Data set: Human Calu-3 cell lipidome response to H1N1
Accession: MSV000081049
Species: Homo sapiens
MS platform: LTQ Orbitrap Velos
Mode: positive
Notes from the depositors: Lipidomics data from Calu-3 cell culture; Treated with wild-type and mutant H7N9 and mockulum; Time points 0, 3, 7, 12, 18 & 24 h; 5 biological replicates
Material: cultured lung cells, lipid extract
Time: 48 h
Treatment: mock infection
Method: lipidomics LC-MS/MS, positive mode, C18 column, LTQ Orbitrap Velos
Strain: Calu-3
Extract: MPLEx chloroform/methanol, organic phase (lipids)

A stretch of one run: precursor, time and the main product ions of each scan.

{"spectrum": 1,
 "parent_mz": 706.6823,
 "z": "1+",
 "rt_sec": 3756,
 "MZ": [184.000, 185.148, 213.216, 357.210, 422.322, 433.871, 453.435, 455.367, 524.214, 532.286, 541.843, 561.587, 579.296, 580.498, 581.484, 583.308, 643.451, 650.599, 651.736, 658.818, 672.592, 673.564, 688.652],
 "ab": [30, 4, 5, 6, 5, 8, 3, 3, 3, 6, 4, 14, 5, 100, 31, 6, 6, 8, 6, 4, 4, 9, 15]}

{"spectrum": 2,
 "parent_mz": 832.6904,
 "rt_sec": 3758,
 "MZ": [184.114, 185.077, 471.659, 515.359, 550.461, 568.598, 575.635, 579.372, 645.110, 649.667, 653.716, 665.528, 669.998, 691.821, 693.527, 709.573, 734.700, 740.641, 786.628, 789.565, 795.247, 811.839, 814.639, 831.051],
 "ab": [13, 14, 9, 13, 12, 8, 3, 5, 9, 23, 3, 10, 10, 27, 13, 16, 12, 10, 9, 100, 5, 4, 13, 11]}

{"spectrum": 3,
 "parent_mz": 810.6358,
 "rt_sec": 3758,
 "MZ": [264.299, 384.354, 618.849, 630.668, 631.390, 632.674, 648.645, 751.654],
 "ab": [3, 2, 5, 100, 2, 10, 37, 19]}

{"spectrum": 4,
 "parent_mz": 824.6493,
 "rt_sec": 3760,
 "MZ": [184.051, 632.698, 644.672, 646.636, 662.697, 765.622, 806.821],
 "ab": [17, 7, 100, 11, 42, 26, 3]}

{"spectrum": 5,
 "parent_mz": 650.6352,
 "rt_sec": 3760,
 "MZ": [292.318, 339.404, 340.388, 341.318, 342.398, 365.321, 366.328, 367.350, 368.403, 540.526, 557.774, 558.550, 576.602, 590.392, 594.596, 614.798, 632.734, 633.734],
 "ab": [4, 4, 7, 5, 7, 6, 13, 7, 3, 3, 3, 11, 4, 3, 3, 2, 100, 3]}

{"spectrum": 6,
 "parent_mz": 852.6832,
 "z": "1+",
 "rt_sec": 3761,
 "MZ": [184.005, 185.062, 535.023, 564.690, 571.404, 645.792, 669.786, 691.778, 711.689, 729.528, 792.786, 793.763, 809.848, 826.775, 834.796],
 "ab": [100, 6, 2, 3, 4, 2, 3, 2, 9, 2, 3, 10, 2, 3, 6]}

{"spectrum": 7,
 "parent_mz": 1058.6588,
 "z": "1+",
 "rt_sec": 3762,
 "MZ": [301.088, 328.171, 388.220, 395.151, 399.880, 423.088, 442.270, 443.128, 478.468, 493.879, 532.505, 588.380, 621.380, 622.373, 642.874, 667.418, 712.627, 730.401, 732.435, 791.075, 820.724, 875.373, 906.035, 912.963, 918.811, 963.652, 996.075, 998.745, 999.500, 1002.754, 1010.653, 1022.878, 1023.725, 1033.338, 1040.755, 1045.161],
 "ab": [25, 28, 21, 20, 23, 33, 20, 33, 37, 21, 32, 30, 100, 40, 19, 59, 28, 20, 32, 22, 24, 26, 22, 30, 21, 20, 19, 45, 22, 45, 18, 65, 29, 28, 74, 18]}

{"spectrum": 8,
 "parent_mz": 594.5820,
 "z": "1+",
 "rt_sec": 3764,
 "MZ": [239.152, 251.254, 267.232, 299.362, 310.388, 328.364, 331.143, 338.232, 384.228, 401.112, 440.516, 471.447, 538.273, 563.511, 576.577],
 "ab": [7, 3, 4, 5, 100, 13, 3, 4, 3, 6, 5, 3, 7, 2, 3]}

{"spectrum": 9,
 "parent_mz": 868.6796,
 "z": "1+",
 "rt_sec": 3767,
 "MZ": [183.983, 207.921, 490.516, 544.396, 661.695, 770.624, 808.969, 809.793, 850.598],
 "ab": [100, 3, 3, 2, 6, 3, 4, 7, 3]}

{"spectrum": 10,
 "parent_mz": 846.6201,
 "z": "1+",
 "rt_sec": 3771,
 "MZ": [104.107, 125.000, 146.982, 184.073, 185.076, 186.078, 399.224, 641.587, 661.610, 663.567, 787.562],
 "ab": [2, 2, 11, 100, 7, 5, 3, 3, 4, 7, 9]}

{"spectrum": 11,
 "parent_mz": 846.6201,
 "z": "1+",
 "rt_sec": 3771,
 "MZ": [184.031, 185.960, 266.161, 343.293, 399.276, 419.369, 452.205, 465.344, 478.493, 497.091, 505.090, 506.149, 520.021, 526.248, 528.321, 559.417, 562.133, 573.254, 591.525, 592.599, 630.920, 643.861, 659.499, 661.972, 666.295, 723.678, 737.562, 748.703, 769.176, 787.570, 788.337, 817.150, 818.190, 819.049, 827.790, 828.780],
 "ab": [12, 4, 3, 2, 22, 2, 6, 3, 5, 4, 17, 10, 6, 6, 8, 8, 3, 4, 4, 10, 2, 10, 4, 5, 7, 32, 7, 3, 3, 100, 13, 15, 9, 7, 4, 17]}

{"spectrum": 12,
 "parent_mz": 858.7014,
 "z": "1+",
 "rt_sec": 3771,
 "MZ": [184.067, 184.992, 384.279, 473.653, 474.467, 501.737, 506.448, 520.459, 523.775, 549.131, 561.744, 653.384, 675.946, 697.556, 720.804, 735.786, 760.709, 799.653, 801.739, 814.475, 815.747, 817.413, 824.082, 833.307, 837.121, 840.635],
 "ab": [100, 7, 12, 18, 15, 6, 19, 5, 6, 15, 15, 12, 30, 5, 10, 33, 6, 6, 5, 10, 50, 25, 18, 11, 5, 45]}

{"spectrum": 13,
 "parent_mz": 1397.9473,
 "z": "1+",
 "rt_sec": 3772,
 "MZ": [385.375, 419.180, 519.172, 547.608, 573.594, 574.651, 575.655, 636.132, 670.530, 763.627, 784.470, 799.697, 811.615, 823.787, 825.447, 826.853, 837.616, 849.385, 850.568, 876.799, 941.250, 949.921, 1078.318, 1091.882, 1155.266, 1259.975, 1295.382, 1298.332, 1299.991, 1320.310, 1340.021, 1359.974, 1361.457, 1365.039, 1379.837, 1380.529],
 "ab": [28, 36, 25, 36, 52, 46, 28, 27, 38, 43, 36, 35, 39, 79, 33, 25, 46, 61, 53, 28, 29, 21, 44, 24, 60, 30, 30, 32, 34, 31, 72, 78, 32, 45, 100, 32]}

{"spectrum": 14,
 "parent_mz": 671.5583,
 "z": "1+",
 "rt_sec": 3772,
 "MZ": [331.301, 387.393, 653.616],
 "ab": [31, 100, 59]}

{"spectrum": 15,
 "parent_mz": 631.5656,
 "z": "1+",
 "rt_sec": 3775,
 "MZ": [264.216, 265.224, 266.212, 284.259, 341.240, 342.373, 348.238, 366.392, 558.601, 614.628, 615.580],
 "ab": [3, 4, 26, 7, 4, 3, 3, 2, 2, 100, 3]}

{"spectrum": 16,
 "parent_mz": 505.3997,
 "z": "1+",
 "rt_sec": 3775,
 "MZ": [256.775, 261.289, 363.411, 367.298, 407.302, 423.191, 446.189, 460.331, 487.285, 488.110, 490.307, 495.065, 498.118],
 "ab": [7, 33, 54, 22, 82, 41, 100, 40, 56, 42, 39, 29, 30]}

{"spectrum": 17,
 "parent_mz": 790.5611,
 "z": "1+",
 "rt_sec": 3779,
 "MZ": [184.052, 185.105, 186.081, 371.235, 496.293, 505.099, 506.417, 552.691, 591.377, 593.963, 605.642, 607.739, 649.664, 666.638, 692.514, 708.603, 730.766, 731.687, 747.725, 759.196, 773.607],
 "ab": [100, 16, 7, 5, 6, 6, 10, 8, 8, 9, 4, 13, 23, 31, 25, 11, 11, 21, 16, 6, 11]}

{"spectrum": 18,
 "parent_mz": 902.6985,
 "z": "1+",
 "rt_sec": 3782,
 "MZ": [184.000, 464.379, 490.335, 494.382, 574.654, 590.449, 592.573, 719.826, 761.730, 817.597, 839.906, 842.614, 843.624, 859.944, 866.828, 869.016, 884.265, 884.914],
 "ab": [100, 2, 2, 3, 2, 3, 10, 5, 35, 2, 3, 20, 14, 4, 2, 2, 3, 9]}

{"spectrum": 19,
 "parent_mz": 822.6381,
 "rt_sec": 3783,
 "MZ": [184.044, 639.624, 642.710, 660.795, 699.769, 724.609, 762.849, 763.578, 764.674, 779.613, 804.797],
 "ab": [4, 4, 5, 3, 2, 14, 4, 100, 3, 3, 3]}

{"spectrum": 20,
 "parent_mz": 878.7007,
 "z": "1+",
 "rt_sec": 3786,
 "MZ": [183.978, 184.996, 261.899, 284.327, 441.273, 466.432, 490.530, 492.523, 500.350, 529.306, 559.438, 564.509, 598.635, 612.844, 649.689, 693.460, 695.668, 696.731, 736.861, 737.734, 739.269, 755.881, 775.702, 780.449, 782.960, 804.805, 819.539, 820.448, 835.562, 839.709, 843.630, 844.927, 852.894, 860.804, 861.511, 862.208],
 "ab": [95, 2, 4, 4, 5, 3, 3, 3, 5, 4, 3, 3, 3, 3, 3, 4, 24, 14, 4, 23, 3, 2, 4, 2, 4, 4, 100, 14, 2, 3, 3, 3, 5, 14, 12, 3]}

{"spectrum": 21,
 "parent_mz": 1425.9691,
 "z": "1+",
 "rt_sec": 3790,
 "MZ": [549.617, 573.552, 574.522, 575.730, 601.610, 606.672, 669.583, 720.797, 769.395, 774.680, 799.702, 815.909, 823.606, 825.752, 844.525, 849.607, 850.583, 851.701, 864.530, 898.807, 977.787, 1069.108, 1079.715, 1113.140, 1144.596, 1295.897, 1307.962, 1353.188, 1382.191, 1387.568, 1389.357, 1398.942, 1407.121, 1408.055, 1408.807, 1416.699],
 "ab": [12, 16, 19, 13, 17, 25, 16, 26, 23, 35, 18, 12, 35, 24, 17, 24, 20, 26, 15, 20, 18, 20, 24, 14, 13, 26, 25, 14, 42, 12, 16, 14, 46, 100, 20, 35]}

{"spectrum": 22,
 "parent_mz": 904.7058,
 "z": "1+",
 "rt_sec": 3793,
 "MZ": [184.058, 218.997, 283.300, 383.351, 494.785, 505.425, 508.708, 523.531, 551.357, 618.593, 638.833, 641.530, 667.444, 675.941, 707.411, 710.548, 721.710, 722.615, 723.503, 736.798, 762.618, 794.522, 802.665, 805.641, 817.806, 820.519, 844.533, 845.744, 850.619, 857.724, 864.055, 866.849, 876.188, 885.988, 886.660, 887.644],
 "ab": [59, 11, 5, 7, 15, 7, 5, 8, 10, 10, 7, 15, 7, 7, 10, 9, 80, 9, 7, 16, 5, 18, 5, 7, 13, 6, 5, 100, 5, 11, 5, 8, 11, 8, 8, 37]}

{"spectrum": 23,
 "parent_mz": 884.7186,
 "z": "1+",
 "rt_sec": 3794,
 "MZ": [308.030, 330.097, 438.355, 459.268, 466.789, 487.213, 488.225, 500.435, 530.414, 545.364, 546.441, 559.364, 597.448, 599.735, 602.443, 615.914, 618.778, 686.757, 704.508, 739.636, 743.586, 744.706, 786.989, 800.569, 811.037, 825.861, 826.465, 840.213, 841.791, 858.147, 860.734, 865.878, 867.110, 868.050, 876.825],
 "ab": [9, 6, 11, 18, 14, 34, 59, 25, 34, 15, 79, 12, 24, 16, 36, 11, 8, 9, 9, 30, 11, 20, 7, 7, 22, 5, 16, 26, 35, 23, 28, 23, 100, 10, 44]}

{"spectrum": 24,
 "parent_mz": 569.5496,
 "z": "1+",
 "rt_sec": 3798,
 "MZ": [277.026, 303.971, 328.053, 445.250, 457.308, 492.078, 507.675, 514.312, 524.439, 540.309, 553.271],
 "ab": [50, 100, 47, 39, 44, 68, 57, 67, 55, 57, 42]}

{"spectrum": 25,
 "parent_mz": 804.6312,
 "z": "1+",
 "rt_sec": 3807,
 "MZ": [183.979, 185.063, 186.039, 482.369, 509.570, 534.536, 619.778, 661.717, 662.730, 663.671, 664.753, 680.727, 681.497, 745.539, 761.589, 786.808],
 "ab": [96, 23, 3, 4, 2, 3, 10, 14, 22, 100, 2, 32, 4, 2, 11, 15]}

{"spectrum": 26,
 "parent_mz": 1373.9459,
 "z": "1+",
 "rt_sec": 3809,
 "MZ": [293.156, 432.101, 586.659, 655.983, 671.457, 684.141, 755.362, 768.774, 770.516, 822.613, 837.978, 851.899, 892.284, 915.448, 952.108, 1007.218, 1010.965, 1092.132, 1121.895, 1203.312, 1234.153, 1237.038, 1242.153, 1261.881, 1265.647, 1313.472, 1315.953, 1320.474, 1328.485, 1330.884, 1340.665, 1343.485, 1344.994, 1352.618, 1356.191, 1364.759],
 "ab": [30, 32, 15, 17, 36, 18, 19, 26, 32, 23, 30, 18, 25, 16, 20, 32, 40, 17, 32, 30, 22, 21, 26, 17, 44, 79, 55, 16, 42, 57, 18, 59, 22, 15, 100, 95]}

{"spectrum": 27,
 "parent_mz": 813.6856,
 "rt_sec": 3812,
 "MZ": [184.001, 207.928, 470.545, 533.518, 565.512, 606.569, 628.692, 672.750, 715.655, 726.581, 754.664, 763.883, 784.270, 795.719, 804.166],
 "ab": [100, 5, 2, 3, 3, 7, 7, 9, 7, 7, 15, 2, 4, 27, 9]}

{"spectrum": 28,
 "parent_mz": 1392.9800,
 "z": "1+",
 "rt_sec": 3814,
 "MZ": [438.509, 521.503, 547.711, 550.344, 551.538, 591.548, 661.778, 685.854, 705.507, 731.634, 742.403, 755.456, 766.981, 818.769, 828.573, 843.383, 850.268, 853.446, 995.892, 998.102, 1119.569, 1122.593, 1222.167, 1231.047, 1296.041, 1330.274, 1331.970, 1347.188, 1348.039, 1360.036, 1374.243, 1375.102, 1375.956],
 "ab": [28, 52, 53, 35, 22, 56, 9, 13, 29, 47, 18, 27, 38, 35, 21, 48, 31, 69, 32, 57, 33, 26, 22, 22, 17, 93, 48, 67, 100, 49, 27, 53, 34]}

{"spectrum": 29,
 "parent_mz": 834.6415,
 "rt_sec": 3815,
 "MZ": [184.055, 274.127, 293.307, 328.249, 361.360, 387.010, 414.315, 448.465, 474.539, 476.443, 505.472, 506.881, 524.260, 546.531, 591.168, 598.360, 633.812, 651.495, 680.468, 711.890, 747.585, 775.596, 777.061, 816.687, 818.064, 825.843],
 "ab": [24, 5, 5, 6, 24, 14, 5, 23, 100, 18, 4, 10, 16, 7, 3, 7, 6, 36, 8, 5, 39, 38, 31, 31, 10, 12]}

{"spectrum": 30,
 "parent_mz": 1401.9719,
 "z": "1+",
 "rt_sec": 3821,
 "MZ": [483.546, 521.673, 547.832, 548.451, 564.550, 585.442, 637.370, 733.461, 750.692, 771.791, 779.326, 798.635, 802.580, 817.915, 825.965, 826.936, 834.577, 877.026, 878.756, 879.812, 903.647, 1083.109, 1084.880, 1094.144, 1145.036, 1147.317, 1229.942, 1243.896, 1269.831, 1301.236, 1327.917, 1342.274, 1346.043, 1367.791, 1373.895, 1384.096],
 "ab": [15, 14, 37, 20, 16, 14, 26, 17, 22, 36, 13, 22, 18, 16, 20, 38, 23, 16, 32, 14, 19, 21, 18, 34, 29, 13, 34, 20, 35, 28, 22, 45, 22, 34, 36, 100]}

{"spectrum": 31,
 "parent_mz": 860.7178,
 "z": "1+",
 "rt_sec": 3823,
 "MZ": [184.145, 345.103, 367.224, 387.280, 446.689, 454.096, 474.468, 476.447, 491.455, 500.482, 508.954, 532.000, 546.459, 547.604, 596.398, 622.450, 634.298, 643.642, 655.514, 693.676, 729.634, 737.775, 754.451, 801.757, 802.669, 804.067, 804.766, 816.045, 817.677, 818.587, 825.604, 838.805, 842.803, 843.985, 844.675, 849.828],
 "ab": [40, 5, 5, 13, 3, 7, 100, 9, 7, 7, 3, 6, 8, 10, 9, 3, 5, 6, 67, 10, 18, 8, 10, 34, 23, 6, 3, 14, 8, 7, 6, 15, 27, 8, 4, 6]}

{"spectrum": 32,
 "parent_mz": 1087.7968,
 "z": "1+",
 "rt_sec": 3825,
 "MZ": [262.782, 291.203, 404.250, 498.303, 567.538, 591.652, 605.619, 627.649, 645.602, 669.439, 751.558, 771.829, 773.654, 812.668, 843.891, 845.795, 846.523, 898.596, 899.834, 912.562, 929.943, 936.686, 1003.706, 1014.959, 1027.900, 1029.839, 1030.813, 1031.793, 1033.054, 1033.783, 1041.847, 1043.818, 1051.908, 1059.536, 1070.017, 1071.018],
 "ab": [6, 8, 6, 10, 9, 6, 8, 10, 7, 6, 7, 18, 8, 17, 9, 13, 9, 7, 11, 8, 10, 7, 12, 6, 37, 11, 16, 100, 7, 7, 12, 7, 14, 10, 58, 15]}

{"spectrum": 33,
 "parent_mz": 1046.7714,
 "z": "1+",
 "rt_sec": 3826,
 "MZ": [283.186, 324.997, 327.309, 329.972, 352.734, 353.383, 355.284, 369.267, 381.173, 383.250, 389.135, 397.223, 399.313, 415.464, 481.491, 513.390, 524.454, 541.503, 553.499, 665.552, 686.658, 746.749, 781.862, 844.744, 858.782, 870.715, 888.068, 888.876, 904.647, 932.763, 986.699, 987.731, 988.682, 1028.129, 1029.048, 1029.794],
 "ab": [27, 14, 21, 22, 23, 23, 75, 28, 26, 92, 31, 44, 85, 17, 17, 14, 17, 33, 27, 13, 15, 21, 17, 17, 15, 38, 19, 42, 17, 26, 23, 100, 15, 23, 18, 17]}

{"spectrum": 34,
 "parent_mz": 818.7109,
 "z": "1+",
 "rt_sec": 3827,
 "MZ": [125.000, 184.073, 185.077, 186.077],
 "ab": [3, 100, 27, 17]}

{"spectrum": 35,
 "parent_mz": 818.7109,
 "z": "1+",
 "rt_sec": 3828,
 "MZ": [184.024, 184.981, 186.074, 187.076, 633.627, 720.539, 759.675, 800.812],
 "ab": [100, 43, 28, 3, 18, 3, 18, 31]}

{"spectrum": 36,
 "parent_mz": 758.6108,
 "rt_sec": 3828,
 "MZ": [184.104, 339.366, 395.248, 420.435, 435.378, 473.511, 522.261, 615.765, 635.853, 640.629, 702.765, 732.318, 733.197, 740.735, 741.626],
 "ab": [100, 5, 5, 5, 6, 8, 10, 5, 22, 6, 3, 6, 7, 4, 5]}

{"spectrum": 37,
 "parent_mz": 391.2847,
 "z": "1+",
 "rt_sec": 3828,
 "MZ": [98.102, 107.043, 123.137, 133.032, 136.176, 145.116, 163.022, 191.102, 192.179, 199.142, 201.159, 205.147, 281.294, 293.715, 294.358, 299.146, 305.176, 316.322, 317.349, 332.090, 347.385, 373.329],
 "ab": [6, 2, 5, 4, 3, 2, 8, 5, 5, 3, 2, 7, 6, 23, 100, 4, 7, 3, 12, 3, 8, 9]}

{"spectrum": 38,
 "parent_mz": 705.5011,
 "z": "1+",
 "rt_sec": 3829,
 "MZ": [125.000, 184.073, 185.077, 327.078, 453.219, 579.359, 705.501],
 "ab": [2, 47, 5, 99, 100, 62, 19]}

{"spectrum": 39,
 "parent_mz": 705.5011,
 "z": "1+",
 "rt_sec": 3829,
 "MZ": [394.469, 453.152, 454.371, 579.491, 580.464, 581.770, 646.802, 687.170, 703.728],
 "ab": [4, 14, 3, 100, 18, 12, 4, 3, 6]}

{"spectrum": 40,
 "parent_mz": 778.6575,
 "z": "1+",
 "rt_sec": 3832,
 "MZ": [125.000, 146.982, 184.073, 185.077, 186.077, 654.615],
 "ab": [3, 5, 100, 25, 10, 21]}
